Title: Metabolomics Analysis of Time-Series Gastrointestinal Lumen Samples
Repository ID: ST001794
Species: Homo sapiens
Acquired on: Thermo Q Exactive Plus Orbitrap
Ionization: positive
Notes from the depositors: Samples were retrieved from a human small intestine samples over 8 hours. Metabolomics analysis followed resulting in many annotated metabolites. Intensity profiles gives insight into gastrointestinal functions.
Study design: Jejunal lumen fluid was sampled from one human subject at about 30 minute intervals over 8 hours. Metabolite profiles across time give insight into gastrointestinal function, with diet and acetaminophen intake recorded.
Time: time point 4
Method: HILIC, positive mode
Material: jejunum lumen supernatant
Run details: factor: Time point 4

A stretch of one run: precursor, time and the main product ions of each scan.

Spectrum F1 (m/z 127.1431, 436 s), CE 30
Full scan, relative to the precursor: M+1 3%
66.1156 (65), 68.1297 (192), 127.1431 (999)

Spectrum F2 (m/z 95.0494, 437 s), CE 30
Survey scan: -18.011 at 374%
53.0391 (114), 95.0494 (999)

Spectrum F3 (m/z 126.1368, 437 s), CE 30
65.1094 (51), 66.1157 (42), 67.1234 (195), 68.1296 (80), 84.9597 (7), 126.1368 (999)

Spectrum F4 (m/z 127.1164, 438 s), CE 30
66.1156 (375), 68.1297 (999), 127.1139 (40)

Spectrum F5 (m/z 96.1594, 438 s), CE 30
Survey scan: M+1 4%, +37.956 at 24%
60.0746 (103), 62.0891 (999), 79.0544 (194), 81.0574 (550)

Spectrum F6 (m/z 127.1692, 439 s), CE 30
66.1156 (335), 68.1297 (999)

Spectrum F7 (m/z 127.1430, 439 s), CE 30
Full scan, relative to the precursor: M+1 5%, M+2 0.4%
66.1156 (64), 68.1297 (181), 127.1431 (999)

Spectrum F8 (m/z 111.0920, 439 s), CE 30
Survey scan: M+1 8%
70.0653 (222), 111.0919 (999)

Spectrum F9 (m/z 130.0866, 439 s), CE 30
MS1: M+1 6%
84.0810 (999), 130.0867 (414)

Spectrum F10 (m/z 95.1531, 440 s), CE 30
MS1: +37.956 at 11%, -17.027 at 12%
67.0543 (999)

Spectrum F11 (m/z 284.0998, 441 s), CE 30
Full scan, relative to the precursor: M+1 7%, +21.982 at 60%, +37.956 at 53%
152.0572 (999)

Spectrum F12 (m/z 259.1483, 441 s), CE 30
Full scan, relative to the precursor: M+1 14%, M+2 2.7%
175.1191 (999), 240.1749 (880)

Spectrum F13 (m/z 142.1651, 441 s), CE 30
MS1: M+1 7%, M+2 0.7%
78.1266 (33), 96.1594 (999)

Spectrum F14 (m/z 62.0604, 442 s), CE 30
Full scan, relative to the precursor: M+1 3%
58.3591 (14), 62.0604 (999)

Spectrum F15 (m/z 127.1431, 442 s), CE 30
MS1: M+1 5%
66.1156 (64), 68.1297 (185), 127.1431 (999)

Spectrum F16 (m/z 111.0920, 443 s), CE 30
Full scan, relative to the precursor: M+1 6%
70.0654 (228), 111.0920 (999)

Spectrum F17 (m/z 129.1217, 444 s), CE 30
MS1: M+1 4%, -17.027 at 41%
100.0950 (54), 112.0951 (999), 129.1217 (344)

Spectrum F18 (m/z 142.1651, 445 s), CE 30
86.0965 (999), 96.0527 (465), 113.9639 (325), 135.9692 (243)

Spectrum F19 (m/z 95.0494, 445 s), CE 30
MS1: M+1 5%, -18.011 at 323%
67.0544 (137), 95.0494 (999)

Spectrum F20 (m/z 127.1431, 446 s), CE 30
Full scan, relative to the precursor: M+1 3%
66.1156 (66), 68.1297 (169), 127.1431 (999)

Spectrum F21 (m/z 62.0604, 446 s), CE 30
53.6841 (45), 58.6585 (49), 62.0604 (999)

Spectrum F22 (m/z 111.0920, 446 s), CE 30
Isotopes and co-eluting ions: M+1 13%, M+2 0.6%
70.0654 (222), 111.0920 (999)

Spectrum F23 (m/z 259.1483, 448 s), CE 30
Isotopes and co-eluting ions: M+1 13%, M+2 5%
51.4866 (679), 55.3302 (662), 58.5890 (595), 69.6265 (594), 71.4543 (693), 202.5897 (999), 203.9219 (678), 257.5905 (680)

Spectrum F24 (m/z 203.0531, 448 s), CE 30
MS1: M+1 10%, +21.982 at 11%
77.0299 (10), 112.8755 (10), 198.0560 (46), 203.0532 (999)

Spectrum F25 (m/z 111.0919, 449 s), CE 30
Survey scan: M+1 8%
70.0653 (223), 111.0919 (999)

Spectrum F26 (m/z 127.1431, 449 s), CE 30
66.1156 (85), 68.1298 (177), 116.1259 (16), 127.1431 (999)

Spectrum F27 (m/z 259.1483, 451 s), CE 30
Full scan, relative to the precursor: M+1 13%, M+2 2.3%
70.4716 (841), 70.6632 (804), 73.2375 (914), 76.4522 (796), 86.1888 (819), 124.6888 (999), 131.2740 (870), 132.4498 (822), 159.2400 (863)

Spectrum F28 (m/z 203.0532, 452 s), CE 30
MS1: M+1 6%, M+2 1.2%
203.0532 (999), 203.0972 (9)

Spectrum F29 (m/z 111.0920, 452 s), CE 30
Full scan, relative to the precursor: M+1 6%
70.0653 (216), 111.0920 (999)

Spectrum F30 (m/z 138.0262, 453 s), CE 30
92.0497 (176), 94.0654 (999), 110.0603 (757), 138.0295 (226)

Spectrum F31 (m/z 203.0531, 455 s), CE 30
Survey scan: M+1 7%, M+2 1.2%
203.0532 (999)

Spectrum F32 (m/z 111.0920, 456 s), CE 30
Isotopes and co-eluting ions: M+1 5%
70.0654 (222), 111.0920 (999)

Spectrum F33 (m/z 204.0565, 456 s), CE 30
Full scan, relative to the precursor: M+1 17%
51.0120 (10), 51.0148 (7), 204.0567 (999)

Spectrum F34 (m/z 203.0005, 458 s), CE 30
203.0532 (999)

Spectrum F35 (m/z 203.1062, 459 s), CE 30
50.7614 (999), 200.7695 (608)

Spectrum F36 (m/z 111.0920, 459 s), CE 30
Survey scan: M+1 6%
70.0654 (218), 111.0920 (999)

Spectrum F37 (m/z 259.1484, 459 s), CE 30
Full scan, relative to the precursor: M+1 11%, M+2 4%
55.6530 (778), 66.7540 (779), 73.3688 (790), 73.4636 (896), 125.1933 (991), 193.0928 (832), 200.5683 (999)

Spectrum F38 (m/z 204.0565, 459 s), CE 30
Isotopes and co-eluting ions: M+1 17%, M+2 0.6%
51.0121 (10), 51.0149 (8), 204.0567 (999)

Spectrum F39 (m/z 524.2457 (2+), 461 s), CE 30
160.0347 (27), 197.3849 (59), 273.1191 (194), 304.1818 (23), 344.1590 (23), 502.2332 (382), 502.7389 (91), 524.2468 (999), 703.3510 (87), 731.3528 (61), 817.4265 (23), 981.4821 (196), 982.4798 (59), 1025.5038 (22)

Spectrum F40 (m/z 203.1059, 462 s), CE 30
203.0533 (999), 203.0989 (9)

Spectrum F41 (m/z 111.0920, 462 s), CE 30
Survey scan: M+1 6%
70.0654 (214), 111.0920 (999)

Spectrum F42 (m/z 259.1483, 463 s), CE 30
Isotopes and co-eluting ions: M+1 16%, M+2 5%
75.4832 (387), 84.7848 (395), 186.4441 (405), 192.3659 (465), 199.9479 (999)

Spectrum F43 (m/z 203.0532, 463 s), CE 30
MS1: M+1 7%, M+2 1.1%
203.0533 (999)

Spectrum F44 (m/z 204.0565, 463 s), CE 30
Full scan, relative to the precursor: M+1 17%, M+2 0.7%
51.0122 (7), 204.0567 (999)

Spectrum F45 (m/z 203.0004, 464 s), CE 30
132.1019 (534), 197.3980 (999)

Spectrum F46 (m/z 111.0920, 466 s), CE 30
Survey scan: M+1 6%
70.0654 (209), 111.0920 (999)

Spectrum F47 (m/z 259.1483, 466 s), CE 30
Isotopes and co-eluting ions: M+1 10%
50.3690 (815), 114.3922 (772), 132.9520 (828), 139.3770 (780), 158.6588 (772), 173.4759 (900), 201.5722 (999), 218.1186 (872)

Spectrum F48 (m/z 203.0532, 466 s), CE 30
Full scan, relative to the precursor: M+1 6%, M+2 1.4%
86.0966 (31), 97.0139 (6), 132.1016 (8), 203.0533 (999)

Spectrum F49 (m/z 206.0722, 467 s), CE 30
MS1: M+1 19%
206.0255 (10), 206.0725 (999)

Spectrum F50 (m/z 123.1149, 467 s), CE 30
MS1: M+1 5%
77.1093 (999), 123.1148 (319)

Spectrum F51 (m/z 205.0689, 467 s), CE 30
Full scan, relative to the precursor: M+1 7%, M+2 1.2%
205.0690 (999), 205.1155 (10)

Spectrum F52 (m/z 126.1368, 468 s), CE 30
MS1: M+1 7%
54.9526 (237), 65.0446 (218), 87.0406 (230), 108.8792 (214), 126.1372 (999)

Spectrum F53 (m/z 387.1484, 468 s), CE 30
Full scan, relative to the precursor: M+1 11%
205.0690 (999)

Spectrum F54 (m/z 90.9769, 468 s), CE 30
73.4019 (999)

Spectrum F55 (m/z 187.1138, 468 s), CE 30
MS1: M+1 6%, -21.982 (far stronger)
125.0213 (999), 187.1137 (346)

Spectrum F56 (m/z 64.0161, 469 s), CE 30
52.1913 (972), 56.1430 (999)

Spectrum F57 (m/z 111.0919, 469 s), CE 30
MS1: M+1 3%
70.0654 (214), 111.0920 (999)

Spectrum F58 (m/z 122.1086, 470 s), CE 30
76.1030 (999), 122.1084 (282)

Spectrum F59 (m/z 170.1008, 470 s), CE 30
92.0494 (5), 95.0491 (8), 125.1162 (18), 127.1306 (6), 141.0010 (8), 170.1004 (999)

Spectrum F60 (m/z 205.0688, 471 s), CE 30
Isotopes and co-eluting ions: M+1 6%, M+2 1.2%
205.0689 (999), 205.1138 (5)

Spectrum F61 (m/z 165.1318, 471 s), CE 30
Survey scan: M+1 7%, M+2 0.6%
85.0285 (24), 103.0392 (155), 105.1105 (37), 165.1318 (999)

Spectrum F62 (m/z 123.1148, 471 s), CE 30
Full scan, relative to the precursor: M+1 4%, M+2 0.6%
77.1093 (999), 123.1149 (341)

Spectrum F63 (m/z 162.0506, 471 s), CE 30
60.0811 (838), 85.0286 (163), 102.0916 (244), 103.0392 (999), 162.0509 (454)

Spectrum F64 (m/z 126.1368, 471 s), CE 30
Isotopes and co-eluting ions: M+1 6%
62.0985 (53), 80.1312 (999), 126.1370 (31)

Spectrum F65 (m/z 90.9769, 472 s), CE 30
60.0327 (613), 62.9818 (837), 77.9898 (680), 90.9770 (999)

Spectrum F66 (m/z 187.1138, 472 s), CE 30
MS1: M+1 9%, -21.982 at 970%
125.0213 (999), 187.1137 (357)

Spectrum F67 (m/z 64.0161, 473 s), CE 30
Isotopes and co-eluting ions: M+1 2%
52.3552 (803), 52.4816 (856), 52.7096 (803), 53.8335 (776), 54.4713 (779), 54.7032 (772), 57.1975 (714), 58.1674 (729), 60.4924 (881), 61.0793 (999), 61.4018 (691), 61.4407 (884)

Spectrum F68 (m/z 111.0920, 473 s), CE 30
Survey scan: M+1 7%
70.0654 (212), 111.0920 (999)

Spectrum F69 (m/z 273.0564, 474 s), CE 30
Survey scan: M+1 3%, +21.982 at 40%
205.0689 (999), 227.0505 (134)

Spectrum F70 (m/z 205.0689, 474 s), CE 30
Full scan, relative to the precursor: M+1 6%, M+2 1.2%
51.2651 (11), 205.0689 (999)

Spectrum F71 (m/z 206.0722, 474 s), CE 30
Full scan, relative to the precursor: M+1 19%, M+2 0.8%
206.0724 (999), 206.1189 (11)

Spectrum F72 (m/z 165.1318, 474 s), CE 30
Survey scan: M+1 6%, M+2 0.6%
85.0286 (23), 103.0393 (156), 105.1105 (35), 123.0441 (6), 165.1318 (999)

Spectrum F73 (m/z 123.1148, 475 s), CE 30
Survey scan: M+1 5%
77.1093 (999), 123.1149 (335)

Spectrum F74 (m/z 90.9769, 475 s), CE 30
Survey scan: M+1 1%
65.1732 (672), 81.7889 (999), 90.9770 (686)

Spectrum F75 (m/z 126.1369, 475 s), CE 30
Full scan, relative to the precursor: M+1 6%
61.0921 (213), 66.0369 (217), 126.1366 (999)

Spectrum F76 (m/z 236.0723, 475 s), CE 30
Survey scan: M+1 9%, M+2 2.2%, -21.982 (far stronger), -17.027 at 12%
141.0005 (105), 219.0484 (999), 236.0714 (784)

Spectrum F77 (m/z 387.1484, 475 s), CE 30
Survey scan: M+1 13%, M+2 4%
205.0690 (999)

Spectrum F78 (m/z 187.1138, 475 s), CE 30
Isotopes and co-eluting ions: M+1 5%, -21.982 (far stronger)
125.0213 (999), 143.0320 (33), 187.1137 (338)

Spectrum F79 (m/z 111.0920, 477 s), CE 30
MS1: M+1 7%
70.0654 (229), 111.0920 (999)

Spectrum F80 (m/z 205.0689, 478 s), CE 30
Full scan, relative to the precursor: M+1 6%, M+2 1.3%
205.0690 (999)

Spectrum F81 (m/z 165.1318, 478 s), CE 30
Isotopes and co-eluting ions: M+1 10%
85.0287 (24), 103.0393 (146), 105.1105 (35), 123.0442 (11), 165.1318 (999)

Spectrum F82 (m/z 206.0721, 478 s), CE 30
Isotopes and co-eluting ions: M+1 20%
206.0724 (999), 206.1185 (13)

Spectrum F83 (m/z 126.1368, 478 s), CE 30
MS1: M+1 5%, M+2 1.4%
62.0984 (56), 80.1312 (999)

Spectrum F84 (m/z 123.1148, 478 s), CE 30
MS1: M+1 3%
77.1093 (999), 123.1148 (371)

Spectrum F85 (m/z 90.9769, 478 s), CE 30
62.9821 (999), 64.0504 (958), 65.0571 (892)

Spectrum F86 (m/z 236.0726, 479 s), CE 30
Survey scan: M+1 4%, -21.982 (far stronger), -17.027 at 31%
74.0558 (52), 74.9070 (52), 141.0009 (318), 219.0480 (999), 236.0722 (98)

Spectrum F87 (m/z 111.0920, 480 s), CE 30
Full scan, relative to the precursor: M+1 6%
70.0654 (225), 111.0920 (999)

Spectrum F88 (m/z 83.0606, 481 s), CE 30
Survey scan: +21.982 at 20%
56.0499 (12), 83.0606 (999)

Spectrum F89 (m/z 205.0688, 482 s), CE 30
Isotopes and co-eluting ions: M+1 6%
205.0690 (999)

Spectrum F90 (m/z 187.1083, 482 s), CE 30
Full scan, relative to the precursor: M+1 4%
70.0653 (999), 187.1082 (270)

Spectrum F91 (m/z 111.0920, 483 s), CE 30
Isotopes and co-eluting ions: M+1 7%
70.0653 (216), 111.0920 (999)
